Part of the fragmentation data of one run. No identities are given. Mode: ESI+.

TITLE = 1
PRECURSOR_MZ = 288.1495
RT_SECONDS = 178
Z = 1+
- 94.0654 <10%>
- 195.0915 <100%>
- 196.0949 <7%>
- 288.1491 <65%>
$$$$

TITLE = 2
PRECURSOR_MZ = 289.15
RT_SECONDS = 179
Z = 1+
- 92.0497 <3%>
- 94.0655 <11%>
- 195.0915 <100%>
- 196.0949 <21%>
- 289.1525 <22%>
$$$$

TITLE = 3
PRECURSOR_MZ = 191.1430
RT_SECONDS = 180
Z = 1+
- 61.0111 <5%>
- 67.0547 <11%>
- 69.0340 <4%>
- 69.0703 <6%>
- 71.0497 <22%>
- 79.0546 <5%>
- 81.0703 <8%>
- 83.0859 <4%>
- 85.0651 <9%>
- 91.0545 <4%>
- 93.0701 <10%>
- 95.0494 <10%>
- 95.0856 <9%>
- 97.0649 <8%>
- 105.0701 <18%>
- 105.9631 <7%>
- 107.0856 <55%>
- 109.0648 <16%>
- 109.1013 <75%>
- 119.0857 <9%>
- 121.0648 <7%>
- 121.1012 <37%>
- 123.0804 <17%>
- 131.0854 <39%>
- 133.1010 <36%>
- 135.0802 <58%>
- 135.1166 <4%>
- 145.1011 <12%>
- 147.1166 <21%>
- 149.0957 <14%>
- 149.1320 <17%>
- 150.9506 <4%>
- 158.1082 <6%>
- 173.1321 <55%>
- 174.1355 <4%>
- 191.1427 <100%>
$$$$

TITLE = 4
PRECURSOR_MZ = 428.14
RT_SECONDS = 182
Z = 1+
- 85.0288 <11%>
- 177.0542 <5%>
- 195.0649 <21%>
- 215.0700 <9%>
- 259.0596 <5%>
- 269.0804 <5%>
- 275.0909 <15%>
- 276.0946 <4%>
- 297.0757 <8%>
- 312.0986 <100%>
- 313.0695 <9%>
- 313.1024 <37%>
- 320.1027 <6%>
- 321.1093 <4%>
- 327.0857 <27%>
- 328.0928 <47%>
- 329.0965 <15%>
- 335.0905 <6%>
- 336.0974 <8%>
- 337.1046 <6%>
- 342.1093 <73%>
- 343.1153 <72%>
- 344.1197 <19%>
- 349.1059 <4%>
- 350.1137 <22%>
- 351.1204 <18%>
- 352.1277 <8%>
- 363.0853 <4%>
- 366.1076 <5%>
- 378.1082 <5%>
- 379.0737 <5%>
- 381.1328 <12%>
- 382.1373 <7%>
- 394.1037 <5%>
- 409.1275 <9%>
- 410.1313 <5%>
$$$$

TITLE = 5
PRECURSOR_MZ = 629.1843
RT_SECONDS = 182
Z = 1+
- 114.0912 <3%>
- 195.0650 <2%>
- 203.0521 <16%>
- 215.0706 <6%>
- 259.0594 <6%>
- 312.0982 <9%>
- 328.0928 <3%>
- 342.1091 <13%>
- 343.1164 <19%>
- 375.0823 <2%>
- 381.1326 <2%>
- 405.1295 <8%>
- 427.1358 <9%>
- 449.0573 <3%>
- 449.1205 <100%>
- 450.1226 <9%>
$$$$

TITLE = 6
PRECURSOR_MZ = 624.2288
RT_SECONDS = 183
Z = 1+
- 85.0287 <6%>
- 169.0855 <2%>
- 177.0549 <4%>
- 181.0856 <2%>
- 195.0652 <16%>
- 207.0644 <2%>
- 215.0701 <21%>
- 259.0598 <38%>
- 260.0644 <2%>
- 275.0909 <14%>
- 312.0990 <72%>
- 313.1029 <11%>
- 320.1023 <4%>
- 327.0855 <9%>
- 328.0941 <28%>
- 329.0984 <2%>
- 336.0972 <2%>
- 342.1095 <75%>
- 343.1170 <100%>
- 344.1210 <9%>
- 349.1068 <4%>
- 350.1141 <21%>
- 351.1219 <11%>
- 352.1304 <5%>
- 366.1085 <4%>
- 377.0992 <2%>
- 378.1090 <7%>
- 379.1162 <2%>
- 381.1331 <32%>
- 382.1352 <4%>
- 394.1042 <5%>
- 396.1204 <2%>
- 399.1414 <6%>
- 409.1282 <21%>
- 427.1382 <30%>
$$$$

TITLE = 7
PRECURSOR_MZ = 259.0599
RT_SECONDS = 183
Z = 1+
- 117.0698 <2%>
- 145.0644 <5%>
- 173.0596 <4%>
- 188.0468 <4%>
- 197.8907 <1%>
- 200.0477 <1%>
- 203.0700 <10%>
- 204.0734 <1%>
- 215.0701 <7%>
- 231.0655 <1%>
- 244.0363 <26%>
- 245.0389 <2%>
- 259.0598 <100%>
$$$$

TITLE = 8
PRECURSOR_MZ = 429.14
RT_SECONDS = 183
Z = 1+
- 85.0288 <11%>
- 195.0653 <13%>
- 196.0681 <8%>
- 215.0697 <7%>
- 216.0728 <5%>
- 260.0641 <5%>
- 275.0910 <6%>
- 276.0949 <13%>
- 298.0797 <5%>
- 312.0989 <35%>
- 313.1021 <100%>
- 314.0725 <8%>
- 314.1051 <27%>
- 320.0988 <5%>
- 321.1053 <6%>
- 327.0861 <7%>
- 328.0901 <36%>
- 329.0964 <44%>
- 330.0997 <11%>
- 336.0956 <8%>
- 337.1009 <9%>
- 342.1095 <20%>
- 343.1134 <88%>
- 344.1193 <66%>
- 345.1228 <15%>
- 350.1114 <9%>
- 351.1177 <30%>
- 352.1244 <16%>
- 353.1324 <7%>
- 367.1133 <6%>
- 379.1148 <5%>
- 380.0813 <8%>
- 382.1371 <17%>
- 383.1401 <7%>
- 395.1073 <6%>
- 410.1317 <13%>
$$$$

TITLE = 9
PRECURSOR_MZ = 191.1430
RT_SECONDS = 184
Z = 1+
- 61.0113 <23%>
- 62.0191 <4%>
- 67.0549 <8%>
- 69.0340 <5%>
- 69.0705 <4%>
- 71.0497 <20%>
- 81.0704 <8%>
- 83.0494 <4%>
- 85.0652 <8%>
- 93.0701 <6%>
- 95.0857 <14%>
- 105.0701 <20%>
- 105.9632 <26%>
- 107.0489 <4%>
- 107.0857 <45%>
- 109.0651 <5%>
- 109.1014 <53%>
- 119.0492 <13%>
- 119.0857 <12%>
- 121.0645 <4%>
- 121.1013 <39%>
- 123.0807 <8%>
- 131.0855 <26%>
- 133.1012 <43%>
- 135.0804 <24%>
- 135.1166 <13%>
- 145.1013 <15%>
- 147.1167 <18%>
- 149.0962 <13%>
- 149.1325 <16%>
- 150.9513 <14%>
- 163.1114 <6%>
- 167.9635 <4%>
- 168.9607 <4%>
- 173.1325 <47%>
- 191.1431 <100%>
$$$$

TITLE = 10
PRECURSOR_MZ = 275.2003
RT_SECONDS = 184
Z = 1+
- 55.0549 <8%>
- 65.9600 <6%>
- 67.0546 <6%>
- 69.0704 <7%>
- 79.0546 <7%>
- 81.0702 <12%>
- 83.0860 <12%>
- 83.9566 <4%>
- 91.0546 <23%>
- 93.0702 <12%>
- 95.0858 <25%>
- 104.9014 <4%>
- 105.0698 <58%>
- 107.0857 <9%>
- 109.1014 <7%>
- 119.0857 <51%>
- 121.1011 <5%>
- 123.1174 <5%>
- 131.0855 <6%>
- 133.1012 <75%>
- 145.1013 <18%>
- 147.1166 <80%>
- 148.1209 <5%>
- 149.0963 <8%>
- 159.1162 <17%>
- 161.1326 <25%>
- 173.1315 <5%>
- 180.0057 <5%>
- 197.1321 <6%>
- 205.9219 <4%>
- 206.7970 <5%>
- 208.8839 <5%>
- 209.1488 <5%>
- 257.1901 <7%>
- 275.2001 <100%>
$$$$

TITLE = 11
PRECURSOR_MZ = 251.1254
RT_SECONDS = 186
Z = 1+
- 50.9263 <5%>
- 73.0474 <9%>
- 81.0704 <11%>
- 84.9091 <4%>
- 91.0575 <8%>
- 95.0857 <10%>
- 107.0856 <7%>
- 110.0690 <5%>
- 119.0856 <8%>
- 121.1014 <6%>
- 131.0855 <5%>
- 133.1012 <7%>
- 187.1487 <7%>
- 251.1247 <100%>
$$$$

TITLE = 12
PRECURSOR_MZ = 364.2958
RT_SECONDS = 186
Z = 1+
- 57.0341 <2%>
- 60.0562 <100%>
- 69.0703 <5%>
- 72.0561 <9%>
- 79.0546 <7%>
- 81.0702 <17%>
- 91.0543 <4%>
- 93.0701 <49%>
- 95.0856 <10%>
- 97.0649 <5%>
- 107.0856 <42%>
- 109.1013 <10%>
- 114.0914 <2%>
- 135.1166 <22%>
- 194.1648 <41%>
- 212.1753 <17%>
- 346.2839 <11%>
- 364.2943 <16%>
$$$$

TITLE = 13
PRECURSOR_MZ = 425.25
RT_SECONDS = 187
- 53.0742 <5%>
- 59.8862 <4%>
- 60.0560 <6%>
- 64.0782 <10%>
- 64.0816 <50%>
- 114.0913 <11%>
- 381.3570 <5%>
- 425.2505 <100%>
$$$$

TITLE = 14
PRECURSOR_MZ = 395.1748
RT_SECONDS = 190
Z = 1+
- 98.0966 <100%>
- 114.0915 <2%>
- 182.1532 <14%>
- 294.0885 <2%>
- 311.1164 <54%>
- 312.1187 <4%>
$$$$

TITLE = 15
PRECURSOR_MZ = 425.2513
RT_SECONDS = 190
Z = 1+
- 63.9278 <40%>
- 97.0656 <3%>
- 114.0914 <16%>
- 135.1149 <3%>
- 273.0406 <3%>
- 425.2500 <100%>
$$$$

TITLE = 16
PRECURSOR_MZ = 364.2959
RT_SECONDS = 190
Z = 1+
- 60.0562 <100%>
- 67.0547 <5%>
- 69.0703 <5%>
- 72.0561 <7%>
- 79.0545 <7%>
- 81.0702 <8%>
- 85.0651 <2%>
- 93.0702 <39%>
- 95.0858 <8%>
- 97.0650 <3%>
- 107.0856 <36%>
- 109.1013 <8%>
- 135.1164 <12%>
- 194.1648 <6%>
- 212.1750 <23%>
- 364.2947 <13%>
$$$$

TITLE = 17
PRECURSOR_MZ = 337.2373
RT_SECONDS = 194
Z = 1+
- 52.9645 <6%>
- 67.0546 <8%>
- 81.0703 <36%>
- 93.0702 <11%>
- 95.0857 <30%>
- 96.0665 <7%>
- 105.0698 <23%>
- 107.0857 <34%>
- 109.1013 <26%>
- 111.0805 <7%>
- 119.0856 <14%>
- 121.1011 <51%>
- 123.0803 <13%>
- 123.1166 <12%>
- 133.1010 <25%>
- 135.0804 <100%>
- 135.1166 <38%>
- 137.0955 <9%>
- 139.0754 <9%>
- 147.1163 <37%>
- 149.0959 <25%>
- 149.1318 <13%>
- 151.0741 <9%>
- 151.1116 <8%>
- 153.0907 <14%>
- 159.1165 <10%>
- 161.1319 <15%>
- 165.1267 <8%>
- 171.1167 <8%>
- 179.1062 <9%>
- 187.1487 <7%>
- 283.2061 <8%>
- 301.2153 <7%>
- 337.2373 <28%>
$$$$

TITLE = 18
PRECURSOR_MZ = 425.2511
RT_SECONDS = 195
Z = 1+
- 114.0912 <14%>
- 244.2983 <6%>
- 298.0607 <7%>
- 299.6847 <6%>
- 407.2393 <9%>
- 425.2502 <100%>
$$$$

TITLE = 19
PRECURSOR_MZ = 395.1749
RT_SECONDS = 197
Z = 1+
- 57.0704 <2%>
- 85.0650 <2%>
- 96.0809 <2%>
- 98.0966 <100%>
- 99.1001 <4%>
- 182.1536 <15%>
- 294.0894 <3%>
- 311.1165 <52%>
- 312.1200 <5%>
- 395.1752 <3%>
$$$$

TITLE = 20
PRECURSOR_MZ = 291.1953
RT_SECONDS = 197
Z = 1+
- 55.0548 <27%>
- 57.0341 <47%>
- 67.0548 <30%>
- 69.0704 <31%>
- 79.0547 <37%>
- 81.0702 <40%>
- 83.0496 <11%>
- 83.0858 <23%>
- 91.0545 <30%>
- 93.0700 <47%>
- 95.0858 <39%>
- 97.1013 <12%>
- 105.0699 <38%>
- 107.0492 <33%>
- 107.0857 <44%>
- 109.0650 <48%>
- 109.1011 <10%>
- 117.0698 <11%>
- 119.0856 <46%>
- 121.0648 <38%>
- 121.1013 <23%>
- 125.0962 <20%>
- 131.0852 <34%>
- 133.1012 <28%>
- 135.0802 <100%>
- 143.0853 <12%>
- 145.1011 <33%>
- 147.0800 <30%>
- 147.1168 <20%>
- 149.0960 <28%>
- 157.1011 <12%>
- 161.0959 <32%>
- 163.1117 <11%>
- 217.1583 <20%>
- 273.1843 <26%>
- 291.1943 <64%>
$$$$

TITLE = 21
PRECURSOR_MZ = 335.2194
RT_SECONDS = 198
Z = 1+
- 277.1768 <19%>
- 317.2077 <26%>
- 335.2183 <100%>
$$$$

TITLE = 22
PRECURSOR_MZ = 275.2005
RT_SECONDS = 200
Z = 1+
- 55.0549 <24%>
- 67.0547 <31%>
- 69.0704 <20%>
- 79.0546 <22%>
- 81.0703 <43%>
- 83.0859 <15%>
- 91.0545 <45%>
- 93.0702 <35%>
- 95.0858 <28%>
- 97.0652 <8%>
- 97.1014 <9%>
- 105.0701 <70%>
- 106.0733 <10%>
- 107.0857 <42%>
- 109.0650 <12%>
- 109.1014 <18%>
- 117.0698 <12%>
- 119.0855 <70%>
- 120.0888 <12%>
- 121.1011 <22%>
- 131.0855 <23%>
- 133.1011 <100%>
- 134.1041 <12%>
- 135.0806 <9%>
- 135.1167 <14%>
- 145.1008 <31%>
- 147.1165 <64%>
- 148.1201 <11%>
- 149.0961 <14%>
- 159.1166 <21%>
- 161.1324 <16%>
- 163.1115 <16%>
- 173.1322 <11%>
- 239.1801 <9%>
- 257.1895 <9%>
- 275.2001 <65%>
$$$$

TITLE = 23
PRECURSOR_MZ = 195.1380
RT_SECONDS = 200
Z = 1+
- 55.0548 <11%>
- 55.9350 <12%>
- 61.0112 <12%>
- 67.0548 <54%>
- 69.0704 <25%>
- 79.0546 <32%>
- 81.0340 <19%>
- 81.0703 <100%>
- 83.0495 <16%>
- 83.0858 <15%>
- 90.9480 <17%>
- 91.0545 <32%>
- 93.0701 <63%>
- 95.0857 <45%>
- 97.0651 <13%>
- 105.0701 <11%>
- 105.9171 <9%>
- 107.0856 <32%>
- 117.0700 <16%>
- 118.9249 <24%>
- 121.0649 <9%>
- 121.1014 <18%>
- 125.0709 <13%>
- 131.0855 <17%>
- 133.1010 <43%>
- 135.0437 <10%>
- 135.0804 <10%>
- 135.1168 <65%>
- 136.9351 <11%>
- 149.1323 <30%>
- 151.1112 <9%>
- 159.1168 <28%>
- 166.9950 <14%>
- 177.1268 <20%>
- 185.0053 <12%>
- 195.1384 <25%>
$$$$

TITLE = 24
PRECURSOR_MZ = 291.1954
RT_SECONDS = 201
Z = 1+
- 55.0550 <27%>
- 57.0342 <20%>
- 63.9793 <39%>
- 67.0547 <26%>
- 79.0547 <20%>
- 81.0704 <38%>
- 83.0495 <34%>
- 83.0861 <21%>
- 91.0546 <26%>
- 93.0700 <36%>
- 95.0493 <15%>
- 95.0858 <33%>
- 105.0700 <35%>
- 107.0494 <59%>
- 107.0857 <38%>
- 109.0648 <20%>
- 109.1013 <21%>
- 117.0702 <20%>
- 119.0858 <30%>
- 121.0651 <26%>
- 121.1014 <24%>
- 123.0805 <16%>
- 131.0856 <28%>
- 133.1012 <30%>
- 135.0803 <100%>
- 145.1011 <32%>
- 147.0804 <26%>
- 147.1169 <15%>
- 149.0961 <35%>
- 157.1015 <15%>
- 159.1169 <14%>
- 161.0960 <26%>
- 175.1120 <19%>
- 245.1897 <17%>
- 273.1848 <47%>
- 291.1955 <57%>
$$$$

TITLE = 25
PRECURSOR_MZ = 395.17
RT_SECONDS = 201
- 63.8938 <9%>
- 96.0810 <3%>
- 98.0967 <100%>
- 99.1000 <4%>
- 109.1011 <3%>
- 110.0729 <4%>
- 182.1538 <16%>
- 196.1448 <3%>
- 294.0905 <3%>
- 311.1168 <51%>
- 312.1199 <6%>
- 332.2345 <5%>
- 364.2600 <4%>
$$$$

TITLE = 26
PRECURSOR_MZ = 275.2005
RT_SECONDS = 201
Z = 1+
- 55.0549 <22%>
- 67.0548 <30%>
- 69.0705 <23%>
- 79.0547 <22%>
- 81.0703 <43%>
- 83.0859 <17%>
- 91.0546 <39%>
- 93.0702 <34%>
- 95.0858 <33%>
- 97.0651 <9%>
- 105.0701 <65%>
- 107.0492 <7%>
- 107.0857 <37%>
- 109.0651 <10%>
- 109.1012 <17%>
- 117.0698 <13%>
- 119.0856 <64%>
- 121.1011 <23%>
- 123.0802 <8%>
- 131.0855 <25%>
- 133.1011 <100%>
- 135.0803 <11%>
- 135.1166 <13%>
- 137.0956 <10%>
- 145.1009 <27%>
- 147.1166 <71%>
- 149.0959 <15%>
- 151.1112 <8%>
- 159.1167 <23%>
- 161.1321 <17%>
- 163.1115 <15%>
- 171.1167 <9%>
- 173.1328 <12%>
- 239.1799 <8%>
- 257.1902 <15%>
- 275.2003 <83%>
$$$$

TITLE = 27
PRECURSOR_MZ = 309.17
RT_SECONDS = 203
- 55.0547 <5%>
- 67.0547 <12%>
- 69.0702 <11%>
- 79.0542 <5%>
- 81.0703 <23%>
- 83.0495 <5%>
- 83.0858 <7%>
- 93.0703 <14%>
- 95.0857 <20%>
- 97.1011 <13%>
- 105.0700 <21%>
- 107.0854 <17%>
- 111.0443 <5%>
- 113.0232 <7%>
- 119.0855 <51%>
- 121.1012 <51%>
- 123.0801 <6%>
- 123.1169 <6%>
- 131.0853 <7%>
- 133.1011 <27%>
- 135.0795 <22%>
- 145.1011 <76%>
- 147.1167 <7%>
- 149.0958 <5%>
- 159.1166 <14%>
- 161.0956 <7%>
- 161.1322 <19%>
- 171.1159 <7%>
- 175.1478 <62%>
- 185.1321 <33%>
- 187.1480 <30%>
- 189.0910 <13%>
- 189.1266 <7%>
- 203.1428 <34%>
- 231.1381 <21%>
- 309.1689 <100%>
$$$$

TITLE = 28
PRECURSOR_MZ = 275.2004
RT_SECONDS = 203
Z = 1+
- 55.0185 <10%>
- 55.0549 <20%>
- 67.0547 <33%>
- 69.0703 <26%>
- 79.0548 <24%>
- 81.0703 <51%>
- 83.0858 <19%>
- 91.0545 <52%>
- 93.0702 <37%>
- 95.0857 <43%>
- 97.0648 <13%>
- 105.0700 <85%>
- 107.0492 <15%>
- 107.0856 <42%>
- 109.0648 <15%>
- 109.1013 <24%>
- 117.0700 <11%>
- 119.0856 <77%>
- 120.0889 <10%>
- 121.1010 <28%>
- 131.0855 <28%>
- 133.1011 <100%>
- 134.1042 <16%>
- 135.0802 <11%>
- 135.1166 <13%>
- 137.0960 <12%>
- 145.1006 <36%>
- 147.1165 <80%>
- 148.1199 <13%>
- 149.0961 <19%>
- 159.1165 <25%>
- 161.1325 <20%>
- 163.1115 <16%>
- 173.1326 <17%>
- 257.1892 <15%>
- 275.2002 <86%>
$$$$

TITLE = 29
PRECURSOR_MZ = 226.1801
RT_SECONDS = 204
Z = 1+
- 55.0549 <25%>
- 57.0705 <25%>
- 63.9824 <10%>
- 67.0548 <24%>
- 69.0704 <33%>
- 71.0860 <13%>
- 79.0547 <14%>
- 81.0703 <67%>
- 83.0859 <75%>
- 86.0603 <10%>
- 93.0701 <23%>
- 95.0858 <57%>
- 97.0651 <21%>
- 97.1014 <49%>
- 100.0760 <17%>
- 107.0857 <44%>
- 109.1012 <12%>
- 110.0967 <10%>
- 111.0807 <20%>
- 114.0914 <15%>
- 121.1012 <37%>
- 123.1167 <8%>
- 124.1122 <18%>
- 125.0710 <9%>
- 125.0962 <13%>
- 131.0855 <11%>
- 135.1167 <13%>
- 138.1277 <12%>
- 163.1478 <58%>
- 173.1324 <14%>
- 180.1744 <100%>
- 181.1584 <17%>
- 181.1778 <9%>
- 198.1850 <11%>
- 209.0963 <8%>
- 226.1794 <31%>
$$$$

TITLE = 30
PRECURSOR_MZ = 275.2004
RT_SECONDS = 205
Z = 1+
- 55.0549 <21%>
- 57.0340 <8%>
- 67.0548 <28%>
- 69.0705 <21%>
- 79.0546 <18%>
- 81.0703 <47%>
- 83.0861 <13%>
- 91.0545 <48%>
- 93.0703 <33%>
- 95.0860 <38%>
- 97.0648 <9%>
- 105.0701 <76%>
- 107.0857 <32%>
- 109.0647 <10%>
- 109.1014 <16%>
- 117.0698 <13%>
- 119.0856 <72%>
- 121.1012 <20%>
- 123.0804 <9%>
- 131.0854 <23%>
- 133.1011 <82%>
- 135.0802 <8%>
- 135.1166 <16%>
- 143.0852 <9%>
- 145.1010 <27%>
- 147.1167 <73%>
- 149.0958 <16%>
- 149.1322 <9%>
- 157.1006 <10%>
- 159.1165 <22%>
- 161.1322 <19%>
- 163.1111 <13%>
- 171.1167 <10%>
- 183.1171 <9%>
- 257.1892 <15%>
- 275.2000 <100%>
$$$$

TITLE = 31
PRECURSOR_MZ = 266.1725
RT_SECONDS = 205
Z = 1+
- 60.8933 <2%>
- 63.9069 <2%>
- 67.0545 <3%>
- 81.0704 <4%>
- 95.0857 <4%>
- 112.9273 <2%>
- 121.1004 <2%>
- 266.1723 <100%>
$$$$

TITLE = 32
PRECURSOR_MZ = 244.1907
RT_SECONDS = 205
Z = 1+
- 55.0549 <9%>
- 57.0706 <5%>
- 67.0548 <14%>
- 69.0704 <13%>
- 71.0860 <5%>
- 79.0549 <4%>
- 81.0704 <43%>
- 83.0860 <37%>
- 93.0702 <16%>
- 95.0859 <30%>
- 97.0651 <9%>
- 97.1014 <27%>
- 107.0857 <24%>
- 109.1012 <10%>
- 110.0968 <5%>
- 111.0806 <9%>
- 114.0916 <12%>
- 121.1013 <26%>
- 124.1120 <11%>
- 125.0963 <6%>
- 131.0858 <14%>
- 135.1168 <10%>
- 138.1275 <6%>
- 145.1010 <4%>
- 163.1479 <68%>
- 171.1164 <16%>
- 173.1318 <19%>
- 180.1744 <100%>
- 181.1584 <22%>
- 181.1775 <12%>
- 198.1855 <16%>
- 199.1118 <22%>
- 217.1218 <5%>
- 226.1800 <87%>
- 227.1070 <5%>
- 227.1835 <8%>
$$$$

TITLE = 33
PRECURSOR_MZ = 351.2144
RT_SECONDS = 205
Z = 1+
- 55.0548 <6%>
- 67.0547 <8%>
- 78.8846 <6%>
- 81.0701 <9%>
- 83.0497 <6%>
- 89.9235 <6%>
- 109.1014 <7%>
- 135.0807 <10%>
- 167.0684 <6%>
- 185.1750 <6%>
- 308.1915 <7%>
- 332.1751 <7%>
- 351.2137 <100%>
$$$$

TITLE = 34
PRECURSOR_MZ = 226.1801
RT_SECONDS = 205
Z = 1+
- 55.0549 <32%>
- 57.0705 <29%>
- 67.0548 <28%>
- 69.0704 <38%>
- 71.0861 <15%>
- 79.0547 <15%>
- 81.0703 <79%>
- 82.0735 <10%>
- 83.0859 <93%>
- 84.0892 <11%>
- 86.0604 <11%>
- 93.0702 <28%>
- 95.0858 <67%>
- 96.0891 <10%>
- 97.0651 <22%>
- 97.1014 <59%>
- 100.0759 <18%>
- 107.0857 <50%>
- 108.0890 <10%>
- 109.1013 <14%>
- 110.0966 <13%>
- 111.0806 <22%>
- 114.0915 <16%>
- 121.1012 <43%>
- 122.1046 <10%>
- 124.1121 <20%>
- 125.0961 <12%>
- 135.1167 <11%>
- 138.1274 <13%>
- 163.1479 <54%>
- 164.1514 <18%>
- 173.1323 <14%>
- 180.1744 <100%>
- 181.1585 <14%>
- 181.1777 <31%>
- 226.1797 <29%>
$$$$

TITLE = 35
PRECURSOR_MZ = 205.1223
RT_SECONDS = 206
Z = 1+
- 65.0138 <5%>
- 71.0495 <4%>
- 81.0704 <7%>
- 91.0546 <6%>
- 93.0703 <6%>
- 95.0495 <4%>
- 105.0701 <13%>
- 107.0860 <4%>
- 109.0651 <6%>
- 113.9637 <5%>
- 117.0701 <5%>
- 119.0856 <27%>
- 121.0651 <2%>
- 121.1013 <20%>
- 129.0697 <5%>
- 130.0777 <3%>
- 135.1166 <5%>
- 143.0859 <3%>
- 145.1010 <100%>
- 146.1041 <10%>
- 147.0803 <75%>
- 148.0838 <6%>
- 159.1167 <11%>
- 161.0960 <5%>
- 162.1038 <4%>
- 163.1117 <58%>
- 182.9138 <8%>
- 187.1116 <15%>
- 205.1219 <14%>
$$$$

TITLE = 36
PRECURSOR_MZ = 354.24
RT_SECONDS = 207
- 84.0556 <3%>
- 99.0808 <3%>
- 114.0915 <11%>
- 124.0872 <4%>
- 125.0948 <4%>
- 154.0968 <2%>
- 164.1177 <3%>
- 165.1250 <2%>
- 166.1335 <11%>
- 191.1068 <5%>
- 192.1130 <11%>
- 211.9247 <3%>
- 213.1231 <3%>
- 223.9194 <2%>
- 231.9699 <3%>
- 280.1678 <8%>
- 282.1806 <100%>
- 283.1842 <11%>
- 295.1894 <2%>
- 308.1964 <70%>
- 308.9003 <10%>
- 309.2001 <9%>
- 322.2109 <15%>
- 323.2201 <27%>
- 334.2487 <2%>
- 354.2387 <47%>
$$$$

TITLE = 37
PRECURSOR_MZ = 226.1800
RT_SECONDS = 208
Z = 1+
- 55.0548 <24%>
- 57.0706 <15%>
- 67.0546 <18%>
- 69.0704 <28%>
- 71.0859 <11%>
- 79.0546 <12%>
- 81.0703 <58%>
- 82.0655 <8%>
- 83.0859 <69%>
- 86.0603 <8%>
- 93.0701 <25%>
- 95.0858 <54%>
- 97.0650 <17%>
- 97.1014 <47%>
- 100.0759 <12%>
- 107.0858 <37%>
- 109.1013 <13%>
- 110.0963 <8%>
- 111.0804 <19%>
- 114.0915 <15%>
- 120.0556 <9%>
- 121.1012 <36%>
- 123.1169 <9%>
- 124.1119 <18%>
- 125.0710 <20%>
- 125.0960 <12%>
- 135.1167 <11%>
- 138.1276 <9%>
- 163.1478 <58%>
- 173.1326 <12%>
- 180.1744 <100%>
- 181.1584 <14%>
- 181.1778 <8%>
- 194.1282 <8%>
- 198.1850 <10%>
- 226.1800 <36%>
$$$$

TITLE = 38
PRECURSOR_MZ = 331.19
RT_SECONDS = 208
- 73.0855 <1%>
- 313.1770 <9%>
- 331.1867 <100%>
$$$$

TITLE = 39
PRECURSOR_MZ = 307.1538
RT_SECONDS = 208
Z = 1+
- 67.0548 <3%>
- 69.0702 <14%>
- 81.0704 <20%>
- 83.0858 <4%>
- 91.0543 <3%>
- 93.0701 <13%>
- 95.0495 <5%>
- 95.0858 <17%>
- 105.0700 <15%>
- 107.0857 <7%>
- 109.0647 <5%>
- 109.1007 <4%>
- 119.0858 <23%>
- 121.0648 <7%>
- 121.1013 <7%>
- 131.0857 <46%>
- 133.1010 <5%>
- 135.0801 <4%>
- 143.0852 <6%>
- 145.1009 <19%>
- 147.1161 <3%>
- 157.1010 <16%>
- 159.1164 <12%>
- 163.0744 <4%>
- 170.1087 <3%>
- 171.1161 <7%>
- 173.1322 <100%>
- 174.1355 <6%>
- 175.1470 <5%>
- 183.1167 <11%>
- 191.1418 <5%>
- 201.1269 <22%>
- 219.1362 <4%>
- 229.1231 <3%>
- 247.1323 <3%>
- 307.1537 <90%>
$$$$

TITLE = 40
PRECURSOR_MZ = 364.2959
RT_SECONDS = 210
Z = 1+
- 59.9057 <5%>
- 60.0562 <100%>
- 67.0547 <7%>
- 69.0705 <61%>
- 79.0544 <5%>
- 81.0703 <71%>
- 93.0699 <10%>
- 94.0654 <5%>
- 95.0857 <10%>
- 105.0703 <7%>
- 107.0854 <9%>
- 109.0647 <5%>
- 109.1012 <29%>
- 110.0718 <6%>
- 113.0593 <6%>
- 123.1171 <6%>
- 133.1010 <19%>
- 135.1164 <7%>
- 139.1107 <10%>
- 150.1033 <4%>
- 150.1280 <17%>
- 166.1335 <5%>
- 192.1494 <47%>
- 208.1447 <11%>
- 210.1597 <76%>
- 212.1747 <6%>
- 228.1686 <10%>
- 278.2871 <5%>
- 292.1643 <6%>
- 318.1822 <7%>
- 346.2825 <11%>
- 364.2959 <27%>
$$$$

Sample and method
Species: Euphorbiaceae
MS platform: Q-Exactive Plus
Preparation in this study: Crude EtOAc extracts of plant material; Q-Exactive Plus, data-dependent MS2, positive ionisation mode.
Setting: New Caledonia
Material: plant crude extract
Method: Q-Exactive Plus, ddMS2, positive mode
Extract: ethyl acetate
Data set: New Caledonian Euphorbiaceae part1
Accession: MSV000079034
